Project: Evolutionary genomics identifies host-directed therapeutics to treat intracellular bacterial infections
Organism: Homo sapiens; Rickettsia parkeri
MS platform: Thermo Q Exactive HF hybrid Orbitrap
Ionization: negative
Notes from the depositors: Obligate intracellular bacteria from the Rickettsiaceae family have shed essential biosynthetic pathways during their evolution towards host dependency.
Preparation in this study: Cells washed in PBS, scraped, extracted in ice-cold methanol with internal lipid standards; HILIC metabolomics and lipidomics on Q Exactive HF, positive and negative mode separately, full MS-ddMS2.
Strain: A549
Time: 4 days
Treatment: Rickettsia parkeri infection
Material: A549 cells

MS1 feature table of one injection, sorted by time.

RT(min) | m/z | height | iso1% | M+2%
10.78 | 865.7075 | 1.9e5 | - | -
10.79 | 901.7528 | 2.8e5 | 54 | -
10.79 | 893.7273 | 2.2e5 | - | -
10.79 | 993.7693 | 1.9e5 | - | -
10.80 | 994.7732 | 3.6e5 | - | -
10.80 | 891.7245 | 3.3e5 | - | -
10.80 | 1020.7873 | 2.6e5 | - | -
10.80 | 301.7928 | 1.9e5 | - | -
10.80 | 399.1902 | 2.5e5 | - | -
10.81 | 699.4979 | 1.9e5 | - | -
10.83 | 673.4818 | 3.3e5 | - | -
10.83 | 919.7487 | 2.7e5 | - | -
10.83 | 1123.9378 | 2.2e5 | 84 | 42
10.83 | 1137.9532 | 2.8e5 | 81 | 32
10.84 | 917.7408 | 2.5e5 | - | -
10.85 | 918.7432 | 5.1e5 | - | -
10.85 | 1097.9223 | 2.3e5 | 63 | -
10.86 | 1111.9377 | 2.6e5 | 90 | -
10.88 | 944.7573 | 4.1e5 | 69 | -
10.97 | 970.7728 | 4.5e5 | - | -
10.98 | 433.2548 | 1.9e5 | - | -
11.00 | 943.7530 | 2.2e5 | - | -
11.01 | 971.7752 | 2.8e5 | - | -
11.01 | 243.9528 | 2.3e5 | - | -
11.01 | 396.1460 | 2.9e5 | - | -
11.05 | 877.6647 | 5.3e5 | - | -
11.05 | 879.6673 | 2.3e5 | - | -
11.06 | 410.1616 | 2.6e5 | - | -
11.06 | 891.6802 | 1.2e6 | - | -
11.07 | 878.6673 | 3.7e5 | - | -
11.07 | 996.7882 | 3.6e5 | 71 | -
11.07 | 831.6573 | 3.5e5 | - | -
11.08 | 952.7628 | 2.9e5 | 74 | 33
11.09 | 1022.8036 | 2.9e5 | 79 | 28
11.11 | 892.6826 | 8.2e5 | 57 | -
11.12 | 379.1565 | 4.7e5 | 15 | -
11.12 | 399.1899 | 2.8e5 | - | -
11.14 | 894.7415 | 2.5e5 | - | -
11.14 | 508.9852 | 2.3e5 | - | -
11.14 | 301.7922 | 1.9e5 | - | -
11.14 | 426.9820 | 3.6e5 | - | -
11.14 | 335.2205 | 1.9e5 | - | -
11.15 | 903.7679 | 3.3e5 | 71 | -
11.16 | 440.9978 | 4.2e5 | - | -
11.16 | 929.7838 | 3.9e5 | 66 | 33
11.16 | 440.2836 | 1.9e5 | - | -
11.16 | 266.2125 | 1.9e5 | - | -
11.16 | 361.1632 | 4.0e5 | - | -
11.16 | 893.7383 | 3.4e5 | - | -
11.16 | 268.1166 | 2.6e5 | - | -
11.17 | 920.7582 | 7.2e5 | - | -
11.17 | 226.0900 | 5.1e5 | - | -
11.17 | 387.0262 | 3.9e5 | - | -
11.17 | 230.0485 | 2.5e5 | - | -
11.18 | 373.0104 | 1.0e6 | 13 | -
11.18 | 310.2022 | 9.6e5 | 19 | -
11.18 | 276.9916 | 7.6e5 | 10 | -
11.18 | 244.0644 | 7.0e5 | 10 | -
11.18 | 375.1789 | 6.2e5 | 23 | -
11.18 | 242.1759 | 4.7e5 | 19 | -
11.18 | 531.4693 | 4.5e5 | 17 | -
11.18 | 421.2991 | 4.3e5 | - | -
11.18 | 262.0207 | 3.4e5 | - | -
11.18 | 469.2657 | 3.0e5 | 30 | -
11.18 | 232.9242 | 2.8e5 | - | -
11.18 | 234.9754 | 2.6e5 | - | -
11.18 | 301.7897 | 2.2e5 | - | -
11.18 | 468.3148 | 2.0e5 | - | -
11.19 | 358.9948 | 1.2e6 | - | -
11.19 | 337.2361 | 8.7e5 | 29 | -
11.19 | 351.2516 | 4.8e5 | 23 | -
11.19 | 228.0696 | 4.2e5 | - | -
11.19 | 455.0136 | 3.2e5 | - | -
11.19 | 407.2832 | 3.0e5 | 32 | -
11.19 | 405.2678 | 2.9e5 | - | -
11.19 | 409.2447 | 2.3e5 | - | -
11.19 | 558.3289 | 2.3e5 | - | -
11.19 | 284.9903 | 2.0e5 | - | -
11.19 | 254.1008 | 1.8e5 | - | -
11.19 | 921.7588 | 4.3e5 | 41 | -
11.19 | 363.2515 | 3.5e5 | - | -
11.19 | 262.9760 | 3.0e5 | - | -
11.19 | 523.0010 | 2.6e5 | - | -
11.20 | 365.2672 | 9.0e5 | 27 | -
11.20 | 344.9789 | 6.5e5 | - | -
11.20 | 323.2202 | 4.9e5 | - | -
11.20 | 349.2357 | 2.3e5 | - | -
11.20 | 235.1210 | 1.9e5 | - | -
11.20 | 625.4509 | 1.9e5 | - | -
11.21 | 919.7551 | 4.4e5 | - | -
11.21 | 587.5081 | 2.9e5 | 53 | -
11.21 | 478.2268 | 2.1e5 | - | -
11.22 | 946.7729 | 7.2e5 | 66 | 27
11.22 | 945.7695 | 2.8e5 | - | -
11.22 | 340.2111 | 2.5e5 | - | -
11.22 | 366.2260 | 2.1e5 | - | -
11.26 | 973.7913 | 3.4e5 | - | -
11.28 | 972.7888 | 4.8e5 | - | -
11.29 | 832.6603 | 2.0e5 | - | -
11.31 | 971.7856 | 2.1e5 | - | -
11.34 | 998.8048 | 4.3e5 | 74 | 32
11.37 | 1024.8202 | 3.3e5 | 80 | 33
11.50 | 949.7910 | 2.7e5 | - | -
11.52 | 947.7866 | 2.1e5 | - | -
11.54 | 948.7890 | 3.7e5 | - | -
11.55 | 974.8049 | 4.7e5 | 66 | 26
11.55 | 301.7905 | 2.0e5 | - | -
11.56 | 936.7327 | 2.1e5 | - | -
11.58 | 405.2236 | 1.9e5 | - | -
11.62 | 419.2394 | 1.9e5 | - | -
11.65 | 1026.8362 | 3.6e5 | - | -
11.65 | 1000.8207 | 3.0e5 | - | -
11.66 | 301.7931 | 1.8e5 | - | -
11.67 | 1027.8392 | 2.4e5 | 55 | -
11.68 | 1052.8521 | 2.5e5 | 73 | -
11.68 | 447.2713 | 2.0e5 | - | -
11.72 | 921.7145 | 2.0e5 | - | -
11.73 | 243.9529 | 3.7e5 | - | -
11.76 | 675.3909 | 2.1e5 | 50 | -
11.78 | 508.3498 | 3.8e5 | 40 | -
11.79 | 919.7121 | 5.2e5 | 81 | -
11.79 | 1002.8111 | 4.4e5 | 46 | -
11.81 | 935.7301 | 4.6e5 | - | -
11.81 | 873.7042 | 2.7e5 | - | -
11.81 | 933.7277 | 1.1e6 | - | -
11.83 | 874.7082 | 1.9e5 | - | -
11.83 | 936.7309 | 1.9e5 | - | -
11.84 | 1003.8369 | 4.5e5 | 40 | -
11.85 | 472.2403 | 4.1e5 | - | -
11.85 | 975.8168 | 2.4e5 | - | -
11.86 | 976.8210 | 3.6e5 | 81 | -
11.86 | 1002.8292 | 6.1e5 | - | -
11.88 | 1028.8521 | 6.1e5 | 66 | -
11.91 | 393.1719 | 5.3e5 | - | -
11.91 | 421.2031 | 2.1e5 | - | -
11.91 | 581.5269 | 2.8e5 | - | -
11.91 | 1078.8655 | 2.6e5 | 72 | -
11.91 | 1105.8843 | 1.8e5 | - | -
11.93 | 1054.8665 | 5.6e5 | - | -
11.94 | 705.5534 | 4.7e5 | - | -
11.94 | 407.1874 | 4.6e5 | - | -
11.94 | 1053.8616 | 1.8e5 | - | -
11.94 | 1080.8824 | 3.7e5 | 83 | -
11.94 | 383.1433 | 2.4e5 | - | -
11.95 | 301.7880 | 2.6e5 | - | -
11.96 | 1016.8493 | 2.0e5 | 56 | -
11.96 | 1004.8053 | 1.9e5 | - | -
11.96 | 369.2408 | 6.9e5 | - | -
11.96 | 226.0539 | 4.5e5 | - | -
11.97 | 609.5582 | 2.9e5 | 44 | -
11.97 | 977.7634 | 2.4e5 | 76 | 72
11.98 | 395.2654 | 2.5e5 | - | -
11.98 | 1106.8962 | 2.4e5 | 91 | -
11.98 | 369.1273 | 2.2e5 | - | -
11.99 | 1003.8081 | 5.9e5 | - | -
11.99 | 445.3538 | 3.7e5 | - | -
11.99 | 595.5427 | 5.3e5 | - | -
11.99 | 619.4625 | 4.3e5 | 51 | -
11.99 | 1132.9124 | 2.1e5 | - | -
12.00 | 849.6334 | 3.8e5 | - | -
12.00 | 379.2796 | 2.5e5 | - | -
12.00 | 763.5773 | 2.1e5 | 62 | -
12.00 | 391.3186 | 1.9e5 | - | -
12.01 | 1001.8073 | 1.8e6 | 73 | -
12.01 | 367.3581 | 8.3e5 | - | -
12.01 | 987.7921 | 3.8e5 | 82 | 44
12.01 | 577.4152 | 3.7e5 | 49 | -
12.01 | 323.2204 | 3.1e5 | - | -
12.01 | 493.3584 | 2.8e5 | - | -
12.01 | 806.6275 | 2.6e5 | - | -
12.01 | 423.4209 | 2.1e5 | - | -
12.01 | 779.5960 | 2.1e5 | - | -
12.01 | 607.4587 | 2.0e5 | - | -
12.02 | 1004.8554 | 8.4e5 | 79 | 35
12.02 | 820.6432 | 7.4e5 | - | -
12.02 | 1003.8531 | 3.3e5 | - | -
12.02 | 759.6180 | 2.6e5 | - | -
12.02 | 977.8319 | 2.4e5 | 71 | 64
12.02 | 1013.8773 | 2.0e5 | - | -
12.03 | 777.5935 | 6.4e5 | - | -
12.03 | 405.3039 | 3.4e5 | - | -
12.03 | 374.2732 | 3.2e5 | - | -
12.03 | 586.3277 | 2.6e5 | - | -
12.03 | 250.1447 | 2.3e5 | - | -
12.04 | 819.6405 | 1.2e6 | - | -
12.04 | 1056.8804 | 1.1e6 | 72 | 31
12.04 | 331.2673 | 7.4e5 | - | -
12.04 | 368.2425 | 4.3e5 | - | -
12.04 | 805.6246 | 4.1e5 | - | -
12.04 | 527.4474 | 4.0e5 | - | -
12.04 | 706.5573 | 2.4e5 | - | -
12.04 | 651.6055 | 1.8e5 | - | -
12.04 | 934.7301 | 8.5e5 | - | -
12.04 | 623.5740 | 6.0e5 | - | -
12.04 | 223.9842 | 5.5e5 | - | -
12.04 | 615.5399 | 4.1e5 | - | -
12.04 | 821.6432 | 3.8e5 | 23 | -
12.04 | 587.5083 | 3.6e5 | - | -
12.04 | 443.2835 | 2.5e5 | - | -
12.04 | 1224.9159 | 2.3e5 | - | -
